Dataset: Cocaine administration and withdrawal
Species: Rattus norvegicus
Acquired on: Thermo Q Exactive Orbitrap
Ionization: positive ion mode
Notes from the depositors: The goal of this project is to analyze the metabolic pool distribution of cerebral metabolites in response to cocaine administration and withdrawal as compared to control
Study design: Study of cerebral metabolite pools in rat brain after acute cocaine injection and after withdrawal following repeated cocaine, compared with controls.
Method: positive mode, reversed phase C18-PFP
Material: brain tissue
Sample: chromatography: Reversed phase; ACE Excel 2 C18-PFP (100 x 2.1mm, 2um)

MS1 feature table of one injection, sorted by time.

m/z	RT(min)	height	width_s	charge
519.4	5.08	2.8e4	4	-
570.2	5.09	6.6e4	3	1
545.5	5.09	5.7e4	2	1
523.2	5.09	3.4e4	3	-
202.1	5.10	4.0e4	19	-
417.4	5.10	2.7e4	5	-
245.2	5.11	7.1e4	4	-
277.1	5.11	4.9e4	8	-
228.3	5.11	4.3e4	3	-
569.5	5.11	3.1e4	3	-
244.0	5.11	7.6e4	3	-
251.2	5.11	4.5e4	6	-
200.9	5.12	1.2e5	19	-
243.0	5.12	7.3e4	3	-
621.6	5.12	4.9e4	3	1
249.2	5.12	3.6e4	9	-
276.1	5.12	3.6e4	12	-
270.0	5.12	2.9e4	2	-
616.2	5.12	2.9e4	4	-
265.2	5.13	6.3e4	2	-
259.3	5.13	5.6e4	2	-
225.1	5.13	5.4e4	3	-
261.2	5.13	4.5e4	4	-
282.5	5.13	3.4e4	9	-
242.2	5.13	3.1e4	9	-
596.4	5.13	2.9e4	3	-
428.4	5.13	1.1e5	2	-
354.3	5.13	8.5e4	2	-
359.4	5.13	8.5e4	2	-
327.3	5.13	5.7e4	2	-
355.2	5.13	3.9e4	2	-
236.2	5.13	3.5e4	6	-
455.2	5.13	3.5e4	3	-
344.1	5.13	3.3e4	7	-
647.1	5.14	1.1e5	2	1
669.2	5.14	8.3e4	2	1
377.3	5.14	5.5e4	2	-
345.3	5.14	4.8e4	2	-
595.2	5.14	4.0e4	3	-
575.3	5.14	3.9e4	2	-
376.2	5.14	3.8e4	6	-
194.2	5.14	3.4e4	10	-
353.5	5.14	2.8e4	4	-
598.3	5.14	2.7e4	2	-
668.1	5.14	2.7e4	3	-
471.4	5.15	4.0e4	2	-
322.3	5.15	3.5e4	5	-
105.0	5.15	8.0e4	18	-
95.4	5.15	7.1e4	7	-
320.1	5.15	6.3e4	3	-
466.2	5.15	4.0e4	3	-
574.2	5.15	3.4e4	2	-
213.1	5.15	3.1e4	7	-
626.4	5.15	3.0e4	3	-
235.2	5.16	9.4e4	2	-
297.2	5.16	6.0e4	3	-
166.1	5.16	4.5e4	10	-
387.3	5.16	2.8e4	4	-
651.2	5.16	2.8e4	2	-
404.1	5.16	2.7e4	6	-
642.2	5.18	1.0e5	2	1
342.1	5.18	9.9e4	2	-
533.9	5.18	5.7e4	2	1
425.6	5.18	4.7e4	3	-
341.3	5.18	3.9e4	3	-
431.4	5.18	3.8e4	3	-
674.4	5.18	3.7e4	2	1
617.5	5.18	3.6e4	2	-
679.6	5.18	3.0e4	3	-
647.5	5.18	3.0e4	2	-
568.0	5.18	2.9e4	4	-
348.2	5.18	2.7e4	9	-
456.4	5.18	5.7e4	2	-
457.5	5.18	4.4e4	3	-
160.3	5.18	4.1e4	15	-
223.2	5.18	3.8e4	18	-
597.7	5.18	3.4e4	5	-
305.4	5.18	3.3e4	3	-
610.1	5.18	3.2e4	4	-
204.1	5.18	3.1e4	18	-
298.0	5.19	6.6e4	3	-
281.2	5.19	5.9e4	3	-
203.1	5.19	3.8e4	26	-
257.0	5.19	3.5e4	10	-
303.2	5.19	2.8e4	4	-
193.1	5.19	2.7e4	9	-
365.3	5.20	3.8e4	3	-
284.0	5.20	9.3e4	2	-
200.2	5.20	8.0e4	4	-
268.4	5.20	5.4e4	10	-
319.3	5.20	4.3e4	3	-
315.1	5.20	4.1e4	3	-
589.9	5.20	3.1e4	2	-
256.2	5.20	3.0e4	15	-
314.1	5.21	9.1e4	3	-
262.1	5.22	7.9e4	3	-
737.6	5.22	3.9e4	2	-
268.2	5.22	3.6e4	9	-
475.6	5.22	3.5e4	5	-
461.3	5.23	1.1e5	2	1
289.0	5.23	1.1e5	3	-
463.3	5.23	9.7e4	2	-
450.0	5.23	8.1e4	2	1
465.3	5.23	4.3e4	2	-
492.3	5.23	4.3e4	2	1
429.4	5.23	4.1e4	4	-
422.1	5.23	4.1e4	3	-
388.1	5.23	3.4e4	2	-
367.4	5.23	3.0e4	3	-
208.3	5.23	3.0e4	2	-
430.3	5.23	2.8e4	5	-
420.0	5.24	7.2e4	3	-
392.3	5.24	6.1e4	2	-
329.2	5.24	5.6e4	3	-
646.3	5.24	5.5e4	2	1
445.3	5.24	5.3e4	3	-
278.3	5.24	3.3e4	9	-
434.3	5.24	3.2e4	2	-
607.3	5.24	3.2e4	7	-
425.2	5.24	3.0e4	4	-
299.2	5.25	6.7e4	3	-
256.5	5.25	3.8e4	3	-
296.1	5.25	3.7e4	4	-
272.0	5.25	9.2e4	3	-
333.4	5.25	5.8e4	3	-
538.3	5.26	3.8e4	3	-
387.3	5.26	3.2e4	6	-
343.2	5.26	2.9e4	10	-
399.3	5.27	3.5e4	2	-
421.2	5.27	2.9e4	9	-
173.2	5.27	2.8e4	6	-
196.1	5.28	6.6e4	7	-
669.3	5.28	3.3e4	11	-
179.2	5.28	2.8e4	6	-
340.2	5.29	1.1e5	2	1
191.2	5.29	5.5e4	17	-
345.3	5.29	5.1e4	3	-
522.7	5.29	4.5e4	2	-
665.7	5.29	3.4e4	2	-
619.4	5.29	3.4e4	5	-
691.3	5.29	3.2e4	3	-
192.2	5.29	2.9e4	21	-
372.1	5.29	2.8e4	8	-
346.2	5.29	2.8e4	5	-
101.2	5.29	1.2e5	25	-
104.3	5.29	6.4e4	18	-
323.2	5.29	4.0e4	3	-
664.6	5.29	3.9e4	3	-
227.2	5.29	3.7e4	7	-
274.2	5.29	3.7e4	13	-
202.1	5.29	3.6e4	13	-
308.2	5.29	3.5e4	5	-
264.1	5.29	3.2e4	5	-
396.3	5.29	3.0e4	4	-
536.4	5.29	2.9e4	5	-
353.4	5.29	2.9e4	4	-
621.6	5.30	3.0e4	5	-
820.4	5.30	2.9e4	5	-
198.2	5.31	1.1e5	21	-
642.2	5.31	3.9e4	4	-
207.2	5.31	3.5e4	3	-
403.2	5.31	2.9e4	6	-
257.0	5.32	5.1e4	5	-
718.2	5.32	4.7e4	3	1
293.2	5.32	4.3e4	6	-
273.1	5.32	4.2e4	7	-
419.7	5.32	4.1e4	3	-
252.2	5.32	3.0e4	3	-
691.1	5.32	3.0e4	2	-
714.4	5.32	2.7e4	4	-
550.8	5.32	1.1e5	2	1
167.1	5.32	8.2e4	7	-
316.1	5.32	6.4e4	2	-
295.3	5.32	6.3e4	4	-
608.3	5.32	6.2e4	5	-
401.4	5.32	4.6e4	6	-
663.4	5.32	4.5e4	2	-
260.1	5.32	4.0e4	3	-
305.2	5.32	3.8e4	4	-
357.2	5.32	3.6e4	7	-
463.1	5.32	3.2e4	3	-
440.4	5.32	3.1e4	6	-
351.3	5.32	3.0e4	2	-
646.1	5.32	3.0e4	3	-
477.2	5.32	3.0e4	7	-
221.2	5.32	3.0e4	6	-
358.2	5.32	2.8e4	6	-
287.2	5.32	2.7e4	7	-
286.1	5.32	2.7e4	6	-
317.2	5.32	2.7e4	8	-
304.1	5.33	9.9e4	2	-
309.3	5.33	5.1e4	2	-
662.3	5.33	4.6e4	5	-
870.4	5.33	3.4e4	5	-
312.3	5.33	3.1e4	2	-
480.7	5.34	3.1e4	2	-
532.4	5.34	4.7e4	3	-
620.7	5.34	3.1e4	6	-
488.4	5.34	3.1e4	2	-
237.1	5.35	7.6e4	3	-
464.4	5.35	5.6e4	4	-
537.3	5.35	5.6e4	4	-
444.3	5.35	4.4e4	6	-
214.3	5.35	2.9e4	3	-
236.3	5.36	1.0e5	2	-
535.3	5.36	1.0e5	2	1
501.3	5.36	9.6e4	2	-
500.2	5.36	9.0e4	3	-
564.2	5.36	8.4e4	3	1
497.3	5.36	8.0e4	2	-
244.2	5.36	7.9e4	3	-
245.2	5.36	7.4e4	3	-
534.1	5.36	7.3e4	3	-
548.2	5.36	5.4e4	3	-
289.1	5.36	4.9e4	2	-
246.2	5.36	4.0e4	3	-
550.2	5.36	3.9e4	3	-
447.4	5.36	2.9e4	9	-
508.0	5.36	2.8e4	8	-
533.5	5.36	1.1e5	3	-
254.3	5.36	9.9e4	3	-
342.2	5.36	5.7e4	2	-
228.3	5.36	5.1e4	2	-
255.1	5.36	4.6e4	4	-
298.8	5.36	4.1e4	2	-
932.1	5.36	3.6e4	2	-
471.3	5.36	3.5e4	4	-
439.5	5.36	3.3e4	4	-
540.3	5.36	3.2e4	2	-
907.7	5.36	3.0e4	4	-
266.2	5.37	7.1e4	2	-
271.2	5.37	5.8e4	3	-
518.4	5.37	5.4e4	2	1
476.3	5.37	5.2e4	3	-
614.2	5.37	4.7e4	2	-
661.4	5.37	4.3e4	8	-
549.3	5.37	3.4e4	3	-
334.3	5.37	2.8e4	5	-
665.2	5.39	4.3e4	5	-
367.4	5.39	4.2e4	2	-
341.5	5.39	3.0e4	6	-
373.3	5.39	1.0e5	2	-
351.3	5.39	3.4e4	3	-
302.1	5.39	3.3e4	4	-
274.9	5.39	2.8e4	3	-
516.3	5.40	6.3e4	3	1
474.4	5.40	4.4e4	2	-
269.0	5.40	3.6e4	9	-
522.6	5.40	2.9e4	3	-
317.5	5.41	7.2e4	3	-
664.2	5.41	5.0e4	4	-
323.4	5.41	4.4e4	3	-
300.2	5.41	3.9e4	4	-
681.1	5.41	2.9e4	9	-
256.9	5.41	4.4e4	5	-
481.1	5.41	2.9e4	2	-
95.6	5.41	2.8e4	9	-
386.2	5.41	2.7e4	3	-
640.3	5.42	8.5e4	3	1
679.6	5.42	6.0e4	3	1
678.4	5.42	5.5e4	2	-
459.4	5.42	4.9e4	3	-
683.4	5.42	4.5e4	4	1
722.4	5.42	4.4e4	3	1
586.4	5.42	3.8e4	4	-
322.3	5.42	3.7e4	2	-
327.4	5.42	3.4e4	6	-
630.4	5.42	3.3e4	4	1
515.7	5.42	3.3e4	4	-
601.3	5.42	3.3e4	3	-
552.3	5.42	3.2e4	7	-
766.4	5.42	3.0e4	2	-
416.4	5.42	2.9e4	3	-
590.4	5.43	8.1e4	3	1
634.4	5.43	7.8e4	3	-
546.3	5.43	7.7e4	3	1
419.4	5.43	5.8e4	2	-
415.4	5.43	5.0e4	3	-
639.5	5.43	4.9e4	3	-
498.3	5.43	4.8e4	6	1
794.3	5.43	4.5e4	3	-
160.4	5.43	4.5e4	5	-
596.5	5.43	4.4e4	3	-
278.2	5.43	3.6e4	3	-
344.3	5.43	3.6e4	3	-
550.7	5.43	3.1e4	2	-
331.2	5.43	3.1e4	3	-
366.3	5.43	3.1e4	3	-
223.3	5.43	3.0e4	2	-
287.4	5.43	2.9e4	5	-
349.3	5.43	2.9e4	6	-
587.5	5.43	2.9e4	4	-
557.5	5.43	2.9e4	7	-
491.8	5.43	2.8e4	3	-
643.3	5.43	2.7e4	5	-
568.4	5.43	2.7e4	6	-
458.4	5.44	6.5e4	3	-
595.4	5.44	6.0e4	4	-
414.3	5.44	5.0e4	4	-
477.6	5.44	4.3e4	3	-
551.5	5.44	4.1e4	5	-
690.2	5.44	4.0e4	6	-
589.6	5.44	3.1e4	5	-
773.5	5.44	3.0e4	4	-
542.4	5.44	7.0e4	3	-
463.5	5.44	6.7e4	4	-
283.2	5.44	5.0e4	7	-
774.2	5.44	4.6e4	3	-
604.4	5.44	3.0e4	10	-
578.1	5.44	2.9e4	4	-
605.7	5.45	9.7e4	2	-
566.3	5.45	6.5e4	4	1
273.4	5.45	6.2e4	3	-
543.4	5.45	4.3e4	4	-
268.2	5.45	3.7e4	7	-
460.5	5.45	3.7e4	3	-
536.3	5.45	3.7e4	5	1
274.5	5.45	2.9e4	3	-
772.4	5.45	2.9e4	7	-
864.8	5.45	2.8e4	6	-
550.3	5.45	2.8e4	3	-
280.3	5.46	1.0e5	2	-
272.4	5.46	1.0e5	2	-
594.1	5.46	8.9e4	2	-
569.3	5.46	8.7e4	2	-
282.5	5.46	7.6e4	6	-
273.1	5.46	5.9e4	4	-
511.6	5.46	3.8e4	3	-
531.6	5.46	3.6e4	5	-
573.4	5.46	2.9e4	3	-
264.4	5.46	1.2e5	2	-
606.3	5.46	6.3e4	4	-
469.4	5.46	5.7e4	3	-
570.4	5.46	5.6e4	3	-
621.2	5.46	4.3e4	5	1
750.5	5.46	3.2e4	4	-
538.4	5.46	3.0e4	9	-
559.3	5.46	2.7e4	2	-
353.3	5.47	1.0e5	2	1
607.2	5.47	7.4e4	2	-
282.2	5.47	5.5e4	4	-
443.4	5.47	3.4e4	7	-
487.5	5.47	3.3e4	4	-
593.4	5.47	2.8e4	5	-
556.3	5.47	2.8e4	7	-
726.7	5.47	7.8e4	2	1
725.5	5.47	6.5e4	3	-
311.3	5.48	4.2e4	4	-
727.3	5.48	4.0e4	5	-
320.2	5.48	2.9e4	7	-
333.2	5.49	5.5e4	3	-
299.3	5.49	5.2e4	2	-
294.3	5.49	4.6e4	2	-
689.9	5.50	5.6e4	9	-
385.3	5.50	3.1e4	4	-
167.1	5.50	8.5e4	4	-
191.2	5.50	4.9e4	4	-
718.3	5.50	4.4e4	10	-
547.4	5.50	3.0e4	3	-
334.2	5.50	3.0e4	4	-
702.4	5.50	2.7e4	3	-
345.6	5.51	9.4e4	2	-
425.4	5.51	9.2e4	2	1
329.3	5.51	8.2e4	2	-
332.2	5.51	7.6e4	7	-
678.9	5.51	6.9e4	2	1
315.1	5.51	6.0e4	6	-
335.2	5.51	5.4e4	2	-
679.5	5.51	5.0e4	6	-
476.4	5.51	4.3e4	2	-
356.4	5.51	3.8e4	3	-
309.3	5.51	3.6e4	3	-
746.5	5.51	3.5e4	8	-
918.4	5.51	3.5e4	4	-
413.4	5.51	3.4e4	2	-
510.3	5.51	3.2e4	8	-
759.6	5.51	3.2e4	4	-
430.5	5.51	2.9e4	6	-
473.5	5.51	2.9e4	4	-
582.3	5.51	2.8e4	2	-
656.3	5.51	2.8e4	8	-
518.4	5.51	7.7e4	2	1
454.3	5.51	5.6e4	2	-
495.7	5.51	4.0e4	4	-
513.6	5.51	2.9e4	13	-
288.7	5.51	2.8e4	4	-
777.7	5.52	6.5e4	3	-
728.2	5.52	3.0e4	4	-
778.8	5.53	1.1e5	1	-
330.2	5.53	4.7e4	5	-
776.8	5.53	3.2e4	3	-
692.1	5.53	3.8e4	7	-
511.4	5.53	3.0e4	11	-
431.4	5.53	3.0e4	8	-
878.5	5.53	2.9e4	4	-
693.3	5.53	2.8e4	9	1
359.3	5.54	7.9e4	3	-
677.7	5.54	5.9e4	2	-
270.4	5.54	5.6e4	2	-
300.4	5.54	5.5e4	6	-
